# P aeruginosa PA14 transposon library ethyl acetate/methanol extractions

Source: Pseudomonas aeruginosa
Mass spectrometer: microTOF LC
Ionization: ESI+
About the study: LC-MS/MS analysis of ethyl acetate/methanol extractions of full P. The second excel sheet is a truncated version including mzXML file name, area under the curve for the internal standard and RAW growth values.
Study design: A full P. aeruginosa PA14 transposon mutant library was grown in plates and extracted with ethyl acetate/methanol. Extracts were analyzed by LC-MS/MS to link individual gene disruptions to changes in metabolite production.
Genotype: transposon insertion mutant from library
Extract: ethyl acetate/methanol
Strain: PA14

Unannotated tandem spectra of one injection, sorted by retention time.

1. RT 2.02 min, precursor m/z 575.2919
m/e = 428.2104, 331.1624, 245.1307, 217.1330, 120.0855, 213.1198, 234.1074, 429.2091, 187.1110, 332.1542, 331.3471, 148.1156, 425.2177, 230.1251
RelativeIntensity = 999, 885, 765, 484, 408, 284, 264, 200, 177, 160, 147, 140, 134, 130

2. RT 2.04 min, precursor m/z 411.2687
m/e = 213.1250, 214.1271, 171.1508, 116.0723, 70.0668, 72.0821, 199.1490
RelativeIntensity = 999, 165, 123, 105, 49, 35, 28

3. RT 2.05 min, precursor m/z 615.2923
m/e = 247.1138, 369.1746, 240.1338, 129.1059, 248.1149, 615.2902, 351.1735, 286.1461, 181.0923, 376.1541, 466.2287, 209.0889, 258.1116, 245.1269
RelativeIntensity = 999, 217, 199, 162, 112, 95, 81, 66, 65, 64, 53, 52, 52, 46

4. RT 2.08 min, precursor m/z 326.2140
m/e = 213.1232, 185.1665, 86.0959, 214.1282, 116.0715, 229.1490, 110.0716, 172.0480, 70.0658, 190.0359, 235.1264, 241.1531, 183.1479, 167.1523
RelativeIntensity = 999, 178, 175, 167, 139, 83, 82, 74, 72, 72, 68, 58, 56, 51

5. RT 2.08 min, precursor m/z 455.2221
m/e = 215.1407, 216.1426, 245.1140, 84.0478, 169.1331, 195.0797, 167.0829, 197.1210, 102.0521, 241.0832, 242.1464, 213.0926, 209.0825, 225.0721
RelativeIntensity = 999, 139, 110, 95, 88, 85, 80, 79, 57, 55, 43, 39, 36, 36

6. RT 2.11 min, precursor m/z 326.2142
m/e = 213.1236, 116.0736, 229.1568, 183.1517, 86.0963, 70.0679, 185.1639, 217.0926, 125.0741, 244.1637, 69.0707, 184.1513, 98.0614, 76.0223
RelativeIntensity = 999, 358, 336, 334, 312, 234, 179, 134, 91, 91, 83, 83, 81, 76

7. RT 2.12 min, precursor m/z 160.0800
m/e = 160.0761, 118.0686, 105.0507, 117.0596, 132.0471, 116.0550, 90.0525, 91.0593, 115.0616, 146.0749, 130.0698
RelativeIntensity = 999, 121, 78, 64, 63, 43, 41, 41, 34, 32, 29

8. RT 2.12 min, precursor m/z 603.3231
m/e = 244.1297, 147.0778, 245.1293, 197.1345, 227.1040, 169.1369, 504.2445, 407.1936, 261.1217, 360.1934, 136.0786, 457.2485, 326.1767, 70.0683
RelativeIntensity = 999, 215, 141, 138, 130, 127, 80, 69, 55, 50, 48, 40, 39, 37

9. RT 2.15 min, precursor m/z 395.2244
m/e = 266.1288, 110.0715, 217.1178, 155.0972, 249.1053, 267.1201, 70.0675, 183.1499, 245.1084, 328.1463, 195.1131, 209.0921, 235.1171, 363.1867
RelativeIntensity = 999, 920, 532, 483, 281, 238, 206, 199, 183, 180, 173, 173, 170, 170

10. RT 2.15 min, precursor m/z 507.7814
m/e = 217.1199, 314.1722, 363.1784, 208.1087, 345.1611, 474.2188, 346.1582, 266.1262, 213.1281, 473.2191, 237.1312, 235.1231, 476.2523, 328.1434
RelativeIntensity = 999, 958, 409, 367, 314, 287, 279, 277, 213, 200, 167, 165, 163, 155

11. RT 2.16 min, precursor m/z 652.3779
m/e = 314.1722, 217.1194, 339.2041, 208.1086, 322.1793, 315.1750, 226.1216, 207.0999, 211.1507, 634.3550, 276.1786, 321.1961, 209.0975, 183.1499
RelativeIntensity = 999, 293, 197, 191, 183, 117, 93, 79, 78, 76, 74, 69, 66, 65

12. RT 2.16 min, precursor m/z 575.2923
m/e = 331.1622, 428.2137, 217.1344, 245.1316, 226.1160, 215.1357, 231.1160, 332.1760, 120.0822, 198.1250, 244.1286, 230.1136, 476.2400, 376.1852
RelativeIntensity = 999, 982, 819, 619, 384, 376, 354, 265, 256, 256, 243, 230, 209, 179

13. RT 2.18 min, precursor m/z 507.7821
m/e = 217.1194, 314.1712, 474.2134, 266.1258, 363.1801, 491.2397, 345.1674, 208.1116, 191.0829, 235.1208, 110.0745, 473.2267, 226.1168, 166.0656
RelativeIntensity = 999, 474, 447, 360, 356, 262, 240, 197, 195, 194, 188, 172, 160, 154

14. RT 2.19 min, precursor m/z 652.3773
m/e = 314.1723, 217.1216, 339.2039, 213.1240, 315.1728, 211.1529, 208.1063, 634.3511, 276.1729, 181.0950, 209.0936, 419.2413, 226.1211, 321.1923
RelativeIntensity = 999, 229, 189, 117, 115, 111, 91, 79, 68, 65, 65, 62, 61, 49

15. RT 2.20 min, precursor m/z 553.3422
m/e = 244.1317, 212.1052, 211.1451, 245.1367, 327.1687, 183.1535, 201.1212, 343.2029, 147.0770, 227.1106, 196.0579, 167.0814, 230.1211, 116.0762
RelativeIntensity = 999, 321, 283, 147, 129, 120, 119, 97, 72, 64, 60, 53, 53, 50

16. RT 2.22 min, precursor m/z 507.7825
m/e = 217.1186, 314.1700, 363.1774, 191.0849, 110.0746, 474.2055, 266.1273, 345.1573, 346.1488, 155.0930, 213.1235, 218.1204, 237.1193, 446.2194
RelativeIntensity = 999, 603, 423, 332, 316, 307, 291, 264, 251, 231, 227, 196, 193, 180

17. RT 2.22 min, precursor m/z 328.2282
m/e = 229.1550, 183.1517, 215.1400, 116.0692, 70.0677, 86.0960, 213.1206, 214.1267, 169.1280, 231.1598, 185.1680, 226.2120, 147.1095, 155.1240
RelativeIntensity = 999, 209, 172, 167, 121, 98, 93, 80, 69, 67, 62, 62, 56, 56

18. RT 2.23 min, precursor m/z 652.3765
m/e = 314.1756, 217.1187, 315.1757, 208.1073, 321.1923, 634.3586, 218.1224, 339.2121, 419.2342, 209.0923, 207.1024, 635.3575, 340.2008, 296.1556
RelativeIntensity = 999, 249, 145, 123, 118, 105, 104, 96, 89, 84, 75, 75, 72, 65

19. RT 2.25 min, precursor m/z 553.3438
m/e = 244.1309, 211.1451, 147.0787, 183.1514, 245.1330, 310.2133, 343.2020, 227.1073, 169.1326, 229.1572, 197.1296, 148.0783, 292.2059, 553.3355
RelativeIntensity = 999, 224, 132, 128, 80, 46, 44, 34, 32, 31, 28, 28, 26, 25

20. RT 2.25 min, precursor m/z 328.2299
m/e = 229.1559, 215.1399, 70.0652, 230.1578, 169.1360, 86.0935, 216.1424, 183.1513, 235.1071, 182.0989, 199.1218, 84.0454, 136.0765, 166.0583
RelativeIntensity = 999, 517, 164, 119, 78, 75, 70, 68, 58, 54, 54, 49, 48, 48

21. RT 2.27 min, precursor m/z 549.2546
m/e = 244.1286, 211.1460, 183.1503, 310.2065, 227.1052, 229.1545, 245.1259, 147.0757, 230.1687, 344.3749, 325.1238, 190.0713, 110.0717, 258.1069
RelativeIntensity = 999, 455, 107, 79, 78, 55, 55, 48, 41, 41, 38, 35, 34, 33

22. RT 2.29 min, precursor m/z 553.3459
m/e = 244.1315, 211.1462, 147.0777, 183.1503, 245.1334, 227.1025, 169.1352, 292.2054, 310.2147, 212.1469, 440.2498, 130.0522, 197.1289
RelativeIntensity = 999, 221, 185, 134, 79, 55, 32, 29, 27, 25, 24, 22, 21

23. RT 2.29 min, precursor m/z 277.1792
m/e = 183.1492, 211.1460, 169.1322, 84.0457, 70.0665, 227.1053, 244.1303, 130.0523, 100.0788, 147.0772, 212.1422, 86.0986, 264.2059, 71.0702
RelativeIntensity = 999, 389, 344, 276, 248, 206, 167, 135, 132, 107, 99, 88, 82, 73

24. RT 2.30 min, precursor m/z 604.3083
m/e = 261.1241, 326.1713, 233.1284, 169.1360, 489.2377, 197.1292, 227.1020, 360.1888, 229.1151, 342.1791, 441.2324, 136.0791, 327.1747, 262.1274
RelativeIntensity = 999, 934, 625, 581, 503, 497, 493, 407, 299, 208, 206, 194, 149, 124

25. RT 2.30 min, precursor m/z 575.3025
m/e = 428.2144, 331.1635, 217.1323, 245.1300, 226.1261, 429.2156, 314.1410, 350.2068, 110.0717, 120.0857, 213.1241, 147.0783, 530.2974, 218.1351
RelativeIntensity = 999, 646, 570, 351, 330, 269, 147, 128, 126, 119, 110, 106, 100, 85

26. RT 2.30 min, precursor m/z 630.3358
m/e = 244.1291, 245.1360, 110.0717, 369.1933, 129.0978, 506.1836, 360.1889, 387.2048, 70.0648, 147.0783, 170.0988, 393.2357, 177.0598, 397.2398
RelativeIntensity = 999, 218, 174, 150, 147, 113, 108, 108, 103, 100, 100, 95, 92, 89

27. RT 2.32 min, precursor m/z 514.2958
m/e = 284.1237, 415.2138, 155.0813, 169.1331, 229.1502, 243.1360, 187.0690, 256.1299, 244.1290, 416.2337, 201.1234, 318.1646, 102.0605, 383.1900
RelativeIntensity = 999, 569, 520, 509, 394, 385, 298, 295, 238, 226, 223, 223, 193, 193

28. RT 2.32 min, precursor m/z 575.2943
m/e = 428.2111, 217.1333, 331.1650, 245.1289, 226.1191, 218.1377, 120.0825, 429.2183, 234.1103, 314.1391, 198.1279, 216.0962, 575.2865, 230.1129
RelativeIntensity = 999, 758, 492, 484, 471, 273, 217, 191, 184, 155, 154, 131, 123, 101

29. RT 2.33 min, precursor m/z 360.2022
m/e = 229.1562, 230.1639, 120.0826, 181.0976, 104.0579, 217.1358, 201.1242, 74.0296, 196.1469, 70.0648, 130.0555, 151.1173, 235.1265, 121.0865
RelativeIntensity = 999, 212, 143, 143, 135, 106, 98, 83, 77, 75, 73, 73, 71, 69

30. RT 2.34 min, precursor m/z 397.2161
m/e = 229.1548, 155.0940, 183.1487, 70.0682, 266.1237, 213.1264, 314.1731, 175.0723, 217.1188, 95.0555, 199.1037, 296.1708, 110.0717, 174.0870
RelativeIntensity = 999, 292, 153, 129, 119, 94, 94, 82, 78, 74, 70, 70, 66, 66

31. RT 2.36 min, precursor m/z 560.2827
m/e = 245.1143, 169.0987, 141.1027, 246.1211, 316.1660, 360.1932, 392.1792, 120.0813, 263.1369, 270.1531, 170.0999, 247.1354, 70.0700, 298.1534
RelativeIntensity = 999, 366, 196, 117, 82, 65, 60, 45, 42, 34, 33, 33, 31, 31

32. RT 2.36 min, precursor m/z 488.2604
m/e = 341.1861, 244.1299, 217.1349, 147.0783, 245.1260, 70.0638, 261.1221, 120.0855, 233.1268, 376.1818, 136.0762, 324.1576, 342.1951, 126.0569
RelativeIntensity = 999, 823, 626, 444, 418, 214, 212, 148, 139, 137, 127, 108, 108, 103

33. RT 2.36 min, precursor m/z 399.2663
m/e = 229.1582, 143.1211, 230.1613, 70.0650, 162.0984, 376.2829, 373.0136, 144.1172, 85.0321, 183.1569, 188.0902, 228.1710, 256.0470, 266.1290
RelativeIntensity = 999, 183, 158, 149, 85, 83, 71, 66, 64, 60, 60, 56, 56, 56

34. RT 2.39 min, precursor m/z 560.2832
m/e = 245.1149, 169.0984, 141.1009, 246.1138, 316.1638, 392.1796, 120.0831, 298.1555, 217.1321, 360.1920, 413.2108, 148.0589, 227.1076, 70.0669
RelativeIntensity = 999, 302, 189, 122, 101, 83, 81, 80, 73, 65, 31, 28, 27, 27

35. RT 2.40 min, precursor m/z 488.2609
m/e = 244.1345, 341.1820, 217.1308, 147.0764, 245.1254, 120.0819, 70.0661, 279.1233, 342.1888, 218.1362, 183.1496, 261.1287, 83.0630, 211.1523
RelativeIntensity = 999, 878, 730, 598, 547, 460, 215, 207, 199, 170, 143, 143, 129, 124

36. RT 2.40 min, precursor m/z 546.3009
m/e = 233.1298, 261.1240, 136.0795, 279.1350, 234.1292, 262.1212, 70.0664, 116.0690, 229.1167, 169.1354, 143.1164, 213.1278, 268.1552, 344.1690
RelativeIntensity = 999, 871, 236, 217, 162, 115, 97, 90, 78, 75, 74, 74, 74, 68

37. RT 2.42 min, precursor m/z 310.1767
m/e = 244.1671, 147.1134, 217.1342, 84.0824, 104.0512, 120.0837, 226.1539, 70.0661, 245.1664, 209.1283, 130.0890, 227.1385, 300.1735, 203.1165
RelativeIntensity = 999, 618, 568, 531, 398, 388, 368, 334, 194, 190, 187, 160, 140, 120

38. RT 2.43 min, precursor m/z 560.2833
m/e = 245.1156, 169.0968, 246.1175, 141.1019, 217.1372, 360.1889, 316.1617, 392.1864, 263.1371, 120.0825, 70.0685, 227.1044, 298.1594, 393.1868
RelativeIntensity = 999, 300, 155, 139, 124, 99, 98, 93, 69, 69, 44, 42, 41, 41

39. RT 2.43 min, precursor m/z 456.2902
m/e = 357.2129, 242.1509, 226.1210, 197.1291, 243.1348, 198.1260, 260.1638, 340.1889, 358.2186, 263.1337, 244.1367, 115.0874, 169.1364, 70.0674
RelativeIntensity = 999, 925, 803, 516, 406, 397, 388, 376, 339, 192, 185, 171, 171, 129

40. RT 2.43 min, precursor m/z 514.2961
m/e = 229.1537, 230.1594, 159.0767, 187.0744, 183.1502, 241.1174, 284.1320, 188.0717
RelativeIntensity = 999, 126, 109, 82, 46, 36, 24, 21

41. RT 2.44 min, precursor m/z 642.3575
m/e = 226.1168, 472.2378, 355.1596, 198.1234, 227.1250, 473.2438, 455.2138, 230.1251, 258.1089, 229.1207, 118.0869, 456.2153, 357.1783, 242.0901
RelativeIntensity = 999, 563, 244, 196, 140, 137, 131, 93, 93, 84, 61, 58, 55, 52

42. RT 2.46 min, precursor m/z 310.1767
m/e = 147.1165, 244.1657, 217.1354, 226.1528, 120.0834, 130.0905, 70.0678, 300.1663, 84.0828, 129.0993, 104.0568, 245.1521, 218.1405, 204.0991
RelativeIntensity = 999, 989, 503, 363, 339, 294, 281, 239, 214, 194, 163, 102, 100, 94

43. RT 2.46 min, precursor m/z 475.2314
m/e = 229.1566, 171.0779, 219.0844, 230.1623, 153.0666, 172.0776, 183.1519, 104.0546, 70.0648, 220.0835, 297.8294, 126.0576, 360.1918, 136.0764
RelativeIntensity = 999, 232, 199, 177, 76, 52, 51, 46, 42, 41, 41, 40, 38, 32

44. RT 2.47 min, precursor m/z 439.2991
m/e = 211.1446, 229.1561, 326.2133, 183.1523, 328.2109, 197.1312, 98.0678, 342.1428, 86.0952, 244.1551, 231.1656, 327.2204, 213.1480, 235.1168
RelativeIntensity = 999, 899, 464, 392, 152, 128, 121, 119, 105, 102, 97, 90, 83, 83

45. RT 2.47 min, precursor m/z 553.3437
m/e = 229.1557, 212.1038, 440.2453, 230.1559, 325.1828, 309.1420, 184.1106, 211.1429, 310.1493, 326.1803, 213.1097, 245.1173, 183.1450, 267.1362
RelativeIntensity = 999, 580, 387, 358, 328, 326, 267, 238, 194, 162, 129, 129, 127, 111

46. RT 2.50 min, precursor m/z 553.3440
m/e = 229.1575, 212.1075, 440.2523, 309.1520, 325.1888, 211.1447, 183.1511, 195.0782, 239.1447, 343.1982, 184.1146, 267.1373, 326.1804, 213.1110
RelativeIntensity = 999, 528, 188, 162, 162, 152, 134, 106, 96, 96, 90, 80, 72, 68

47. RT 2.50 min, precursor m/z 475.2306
m/e = 229.1560, 171.0782, 219.0815, 183.1513, 230.1557, 104.0579, 172.0746, 201.1054, 235.1217, 220.0851, 153.0717, 129.1051, 340.1888, 136.0394
RelativeIntensity = 999, 235, 205, 86, 71, 49, 49, 38, 32, 30, 29, 28, 27, 26

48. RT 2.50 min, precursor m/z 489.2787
m/e = 233.1294, 211.1457, 261.1243, 136.0771, 279.1349, 183.1521, 263.1393, 376.1871, 234.1366, 116.0741, 70.0659, 137.0805, 262.1261, 212.1497
RelativeIntensity = 999, 808, 672, 374, 332, 331, 310, 208, 150, 135, 133, 107, 99, 91

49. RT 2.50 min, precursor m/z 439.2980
m/e = 229.1581, 326.2083, 183.1483, 211.1489, 184.1528, 86.0994, 213.1228, 181.0940, 361.4117, 327.2167, 221.0836, 98.0616, 240.1474, 155.0602
RelativeIntensity = 999, 893, 523, 493, 302, 300, 159, 141, 113, 111, 106, 103, 103, 88

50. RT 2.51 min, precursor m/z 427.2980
m/e = 215.1388, 169.1334, 211.1458, 197.1299, 216.1464, 183.1485, 185.1674, 170.1321, 212.1489, 116.0800, 70.0648, 312.2054, 198.1248, 159.0898
RelativeIntensity = 999, 471, 400, 293, 278, 257, 234, 180, 109, 103, 101, 101, 94, 91

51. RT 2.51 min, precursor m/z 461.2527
m/e = 229.1557, 263.1463, 360.1957, 157.0932, 169.1342, 361.1949, 230.1584, 197.1316, 70.0702, 205.0995, 198.1248, 206.1134, 95.0866, 182.1075
RelativeIntensity = 999, 461, 320, 190, 150, 150, 128, 112, 107, 98, 77, 59, 58, 58

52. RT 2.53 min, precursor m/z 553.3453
m/e = 229.1560, 212.1042, 325.1895, 309.1485, 440.2483, 211.1470, 183.1499, 230.1596, 343.1985, 184.1098, 213.1101, 326.1805, 195.0787, 239.1398
RelativeIntensity = 999, 320, 198, 148, 138, 126, 114, 91, 91, 83, 56, 53, 49, 48

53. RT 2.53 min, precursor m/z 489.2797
m/e = 233.1310, 211.1466, 183.1514, 261.1261, 279.1340, 136.0787, 263.1397, 245.1291, 376.1836, 234.1309, 229.1565, 116.0729, 201.1265, 184.1548
RelativeIntensity = 999, 663, 551, 515, 461, 277, 260, 187, 162, 120, 102, 101, 89, 88

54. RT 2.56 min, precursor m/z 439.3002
m/e = 229.1553, 326.2070, 183.1501, 211.1433, 70.0663, 86.0984, 230.1561, 98.0607, 327.2106, 212.1484, 116.0708, 195.1184, 167.1270
RelativeIntensity = 999, 684, 438, 319, 143, 77, 72, 70, 63, 57, 46, 22, 21

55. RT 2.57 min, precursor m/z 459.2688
m/e = 263.1389, 360.1907, 169.1348, 197.1266, 361.1958, 98.0605, 70.0675, 264.1426, 195.1170, 166.0875, 126.0560, 287.0927, 217.1300, 185.1905
RelativeIntensity = 999, 722, 286, 195, 132, 128, 112, 109, 90, 67, 66, 40, 37, 36

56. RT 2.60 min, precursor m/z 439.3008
m/e = 229.1557, 326.2088, 211.1439, 183.1493, 86.0986, 98.0610, 230.1566, 70.0670, 327.2118, 116.0756, 195.1115, 212.1488, 126.0550, 184.1492
RelativeIntensity = 999, 719, 328, 318, 120, 109, 105, 101, 92, 50, 50, 46, 43, 29

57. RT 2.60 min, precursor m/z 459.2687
m/e = 263.1393, 360.1935, 169.1335, 264.1427, 195.1132, 197.1295, 361.1972, 170.1362, 229.1597, 198.1332, 148.0768, 120.0872, 154.1485, 213.1220
RelativeIntensity = 999, 666, 324, 222, 179, 165, 145, 64, 61, 50, 48, 46, 45, 43

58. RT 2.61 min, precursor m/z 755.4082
m/e = 229.1562, 440.2500, 212.1040, 316.1522, 230.1580, 195.0799, 441.2557, 413.2016, 184.1087, 527.2480, 343.2005, 309.1460, 167.0817, 300.1228
RelativeIntensity = 999, 668, 601, 117, 92, 91, 83, 80, 66, 66, 62, 56, 53, 51

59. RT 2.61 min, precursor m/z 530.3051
m/e = 229.1558, 245.1286, 230.1670, 217.1377, 183.1493, 155.0811, 156.0854, 383.2323, 254.1026, 284.1359, 384.2496, 218.1268, 252.1252, 224.1452
RelativeIntensity = 999, 414, 179, 170, 166, 139, 137, 114, 105, 101, 101, 90, 85, 81

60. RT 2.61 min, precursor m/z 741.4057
m/e = 230.1159, 183.1490, 365.2172, 512.2897, 245.1244, 484.2954, 155.0837, 240.1740, 231.1213, 337.2262, 302.1516, 440.2577, 485.2896, 594.3245
RelativeIntensity = 999, 516, 450, 360, 296, 291, 268, 220, 215, 202, 174, 156, 153, 153

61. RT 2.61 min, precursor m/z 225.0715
m/e = 179.0613, 207.0568, 180.0672, 197.0710, 153.0435, 208.0638, 130.0697, 188.0464, 129.0468, 146.9852, 152.0647, 196.1019, 181.0768, 170.0569
RelativeIntensity = 999, 551, 266, 154, 140, 101, 87, 80, 71, 67, 62, 60, 57, 51

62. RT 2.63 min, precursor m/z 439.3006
m/e = 229.1557, 183.1502, 326.2099, 211.1454, 70.0675, 327.2096, 116.0708, 98.0616, 184.1513, 230.1565, 324.2249, 212.1461, 86.0990, 155.1553
RelativeIntensity = 999, 620, 613, 597, 174, 80, 75, 72, 72, 66, 59, 38, 34, 33

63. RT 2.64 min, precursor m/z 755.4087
m/e = 229.1546, 440.2480, 212.1019, 441.2533, 309.1563, 510.2202, 184.1123, 326.1779, 230.1608, 167.0827, 213.1065, 527.2431, 195.0755, 264.1401
RelativeIntensity = 999, 518, 422, 120, 74, 73, 69, 66, 60, 59, 58, 58, 48, 48

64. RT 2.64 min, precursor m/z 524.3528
m/e = 169.1349, 197.1304, 185.1654, 310.2169, 312.1919, 211.1440, 213.1546, 326.2089, 170.1319, 214.1657, 215.1450, 116.0757, 195.1572, 355.1618
RelativeIntensity = 999, 929, 413, 329, 299, 248, 243, 213, 181, 176, 172, 88, 86, 81

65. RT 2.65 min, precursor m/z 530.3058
m/e = 229.1557, 230.1555, 217.1381, 127.0877, 120.0814, 383.2287, 155.0825, 183.1479, 245.1286, 187.0777, 286.1697, 396.1982, 284.1525, 394.2149
RelativeIntensity = 999, 238, 225, 207, 203, 162, 134, 130, 118, 95, 87, 87, 71, 71

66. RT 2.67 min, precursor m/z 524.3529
m/e = 169.1346, 197.1306, 312.1898, 310.2117, 213.1606, 198.1320, 215.1426, 185.1670, 86.0976, 70.0669, 170.1348, 116.0749, 159.0940, 425.2885
RelativeIntensity = 999, 602, 406, 345, 199, 185, 185, 181, 120, 110, 86, 83, 75, 74

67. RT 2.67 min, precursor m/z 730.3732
m/e = 244.1669, 217.1350, 340.1337, 488.2875, 226.1560, 245.1660, 312.1418, 147.1133, 489.2814, 167.0803, 257.0968, 459.2010, 229.1570, 129.1023
RelativeIntensity = 999, 351, 239, 167, 145, 133, 117, 115, 64, 62, 59, 57, 54, 49

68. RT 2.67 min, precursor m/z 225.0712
m/e = 179.0605, 207.0562, 180.0666, 152.0493, 208.0564, 153.0480, 128.0571, 177.1445, 170.0655, 197.0674, 212.0885, 125.0386, 206.0706, 195.0416
RelativeIntensity = 999, 426, 190, 91, 81, 76, 58, 56, 51, 51, 48, 45, 45, 36

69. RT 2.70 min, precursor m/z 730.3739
m/e = 244.1673, 730.3635, 217.1352, 340.1353, 245.1662, 226.1594, 488.2890, 147.1139, 167.0827, 487.2001, 70.0649, 391.2313, 243.0760, 218.1378
RelativeIntensity = 999, 382, 337, 227, 167, 146, 128, 113, 101, 99, 94, 72, 58, 57

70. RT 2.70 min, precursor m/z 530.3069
m/e = 229.1566, 286.1768, 217.1335, 383.2317, 155.0818, 245.1278, 127.0911, 230.1555, 270.1476, 302.1552, 337.2247, 284.1385, 417.2132, 233.0983
RelativeIntensity = 999, 249, 231, 180, 172, 129, 89, 78, 73, 73, 53, 52, 42, 38

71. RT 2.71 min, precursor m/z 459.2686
m/e = 360.1902, 263.1403, 70.0668, 197.1373, 264.1439, 169.1363, 251.1351, 98.0679, 364.2254, 361.1937, 301.1387, 323.1616, 348.1860, 457.1700
RelativeIntensity = 999, 972, 228, 194, 184, 167, 114, 95, 95, 78, 76, 72, 72, 72

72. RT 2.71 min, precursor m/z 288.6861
m/e = 110.0740, 178.1342, 223.1556, 95.0584, 70.0489, 83.0633, 179.1300, 252.1563, 206.1319, 100.0789, 181.1112, 125.1029, 224.1591, 123.0724
RelativeIntensity = 999, 702, 602, 195, 125, 125, 110, 107, 104, 95, 95, 92, 92, 89

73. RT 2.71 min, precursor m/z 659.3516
m/e = 344.1823, 227.1026, 169.0958, 199.1100, 345.1867, 229.1194, 316.1716, 245.1294, 491.2564, 141.1045, 588.2969, 247.1308, 217.1344, 374.1860
RelativeIntensity = 999, 422, 255, 247, 195, 178, 151, 121, 116, 106, 97, 84, 80, 79

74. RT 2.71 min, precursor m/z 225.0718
m/e = 179.0617, 207.0549, 180.0689, 153.0430, 225.0686, 152.0531, 197.0725, 146.0598, 184.0393, 128.0500, 181.0736, 212.0609, 165.1315, 208.0595
RelativeIntensity = 999, 461, 154, 145, 126, 105, 70, 67, 67, 63, 61, 45, 43, 43

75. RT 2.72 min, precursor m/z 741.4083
m/e = 512.2853, 230.1168, 337.2225, 365.2195, 484.2954, 183.1501, 338.2274, 594.3364, 120.0857, 513.2869, 155.0881, 268.1641, 371.2071, 253.1364
RelativeIntensity = 999, 829, 728, 560, 531, 390, 290, 229, 215, 210, 186, 173, 165, 146

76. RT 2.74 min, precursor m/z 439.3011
m/e = 183.1495, 211.1444, 229.1564, 326.2076, 86.0979, 184.1523, 212.1483, 98.0606, 116.0750, 70.0678, 324.2261, 155.1555, 230.1620, 255.1698
RelativeIntensity = 999, 823, 280, 248, 128, 106, 72, 65, 56, 44, 41, 36, 36, 35

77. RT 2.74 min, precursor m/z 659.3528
m/e = 344.1835, 227.1034, 169.0983, 229.1210, 345.1871, 199.1089, 141.1039, 245.1292, 491.2509, 659.3463, 228.1066, 316.1694, 120.0820, 247.1286
RelativeIntensity = 999, 387, 260, 194, 189, 184, 166, 130, 125, 113, 99, 84, 80, 71

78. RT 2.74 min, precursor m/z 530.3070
m/e = 229.1573, 155.0826, 383.2296, 286.1748, 127.0893, 217.1375, 245.1299, 393.2126, 230.1566, 337.2286, 183.1411, 70.0669, 302.1508, 270.1481
RelativeIntensity = 999, 394, 343, 332, 232, 227, 145, 108, 98, 84, 80, 75, 74, 70

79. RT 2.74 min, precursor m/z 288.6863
m/e = 110.0730, 223.1571, 178.1349, 251.1517, 179.1373, 83.0595, 116.1186, 137.1045, 179.0472, 205.0016, 224.1586, 93.0468, 234.1315, 252.1664
RelativeIntensity = 999, 909, 705, 294, 270, 170, 130, 101, 93, 87, 87, 82, 77, 77

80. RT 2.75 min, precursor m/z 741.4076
m/e = 230.1157, 512.2812, 337.2222, 365.2173, 484.2884, 217.1376, 399.2008, 155.0828, 485.2919, 231.1161, 513.2992, 240.1742, 245.1222, 213.0944
RelativeIntensity = 999, 836, 610, 549, 471, 432, 354, 308, 282, 243, 235, 226, 202, 198

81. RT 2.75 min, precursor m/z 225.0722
m/e = 179.0614, 207.0578, 153.0498, 208.0639, 180.0632, 152.0472, 181.0757, 154.0539, 128.0499, 115.0550, 171.0602, 130.0458, 125.0387, 146.0598
RelativeIntensity = 999, 422, 184, 152, 76, 73, 70, 49, 47, 43, 40, 39, 38, 34

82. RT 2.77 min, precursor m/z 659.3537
m/e = 344.1819, 227.1019, 169.0976, 141.1040, 229.1193, 345.1840, 199.1091, 316.1644, 491.2520, 245.1274, 217.1364, 326.1721, 346.1907, 120.0828
RelativeIntensity = 999, 437, 290, 183, 178, 165, 162, 153, 132, 97, 71, 67, 55, 50

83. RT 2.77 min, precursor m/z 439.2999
m/e = 211.1456, 183.1499, 229.1557, 326.2084, 230.1597, 184.1573, 70.0664, 98.0633, 212.1499, 116.0708, 324.2243, 327.2049, 362.1383, 86.0995
RelativeIntensity = 999, 644, 408, 239, 121, 118, 78, 59, 58, 52, 50, 48, 45, 40

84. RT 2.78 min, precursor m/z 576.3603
m/e = 251.1511, 211.1465, 223.1582, 326.2070, 178.1315, 183.1461, 252.1577, 461.2970, 229.1559, 224.1548, 110.0717, 116.0756, 324.2352, 184.1513
RelativeIntensity = 999, 864, 773, 583, 329, 309, 235, 183, 181, 168, 161, 137, 133, 126

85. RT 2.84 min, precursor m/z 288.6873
m/e = 110.0727, 178.1332, 223.1577, 116.0739, 224.1543, 251.1530, 179.1366, 93.0464, 95.0590, 86.0990, 234.1249, 149.1098, 83.0630, 181.1133
RelativeIntensity = 999, 495, 480, 224, 188, 153, 107, 91, 78, 74, 72, 60, 54, 54

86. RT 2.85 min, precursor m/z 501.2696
m/e = 230.1169, 217.1408, 213.0883, 229.1011, 184.0784, 183.1440, 337.2223, 155.0834, 399.2061, 204.1348, 365.2196, 302.1486, 233.1277, 173.1206
RelativeIntensity = 999, 323, 313, 313, 276, 257, 250, 247, 204, 185, 172, 135, 132, 128

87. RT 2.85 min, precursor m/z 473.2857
m/e = 229.1565, 217.1344, 247.0450, 120.0839, 230.1614, 327.7135, 294.2206, 263.1423, 388.1947, 185.1643, 308.1011, 159.0854, 281.0986, 322.3129
RelativeIntensity = 999, 286, 156, 123, 73, 62, 54, 52, 51, 50, 48, 44, 44, 41

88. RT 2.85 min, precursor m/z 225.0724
m/e = 179.0594, 207.0576, 180.0651, 152.0491, 208.0601, 153.0509, 171.0555, 177.0336, 197.0757, 102.0390, 196.0838, 181.0701
RelativeIntensity = 999, 297, 177, 116, 88, 36, 26, 26, 26, 24, 24, 21

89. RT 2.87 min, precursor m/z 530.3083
m/e = 229.1560, 155.0828, 127.0887, 230.1581, 156.0844, 245.1322, 284.1377, 302.1577, 217.1350, 383.2296, 286.1773, 120.0826, 70.0667, 252.1341
RelativeIntensity = 999, 329, 147, 118, 49, 45, 41, 37, 32, 32, 31, 30, 29, 24

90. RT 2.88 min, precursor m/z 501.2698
m/e = 230.1133, 213.0875, 183.1503, 155.0831, 337.2249, 245.1299, 136.0782, 231.1170, 252.1336, 217.1343, 365.2084, 120.0840, 70.0682, 408.1961
RelativeIntensity = 999, 508, 437, 357, 264, 255, 220, 201, 184, 181, 181, 175, 164, 141

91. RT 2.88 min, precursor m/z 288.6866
m/e = 110.0726, 223.1555, 178.1334, 93.0465, 251.1499, 116.0708, 70.0662, 95.0614, 233.1404, 224.1736, 111.0819, 234.1349, 179.1346, 206.1249
RelativeIntensity = 999, 557, 398, 193, 189, 179, 128, 97, 84, 80, 74, 67, 60, 57
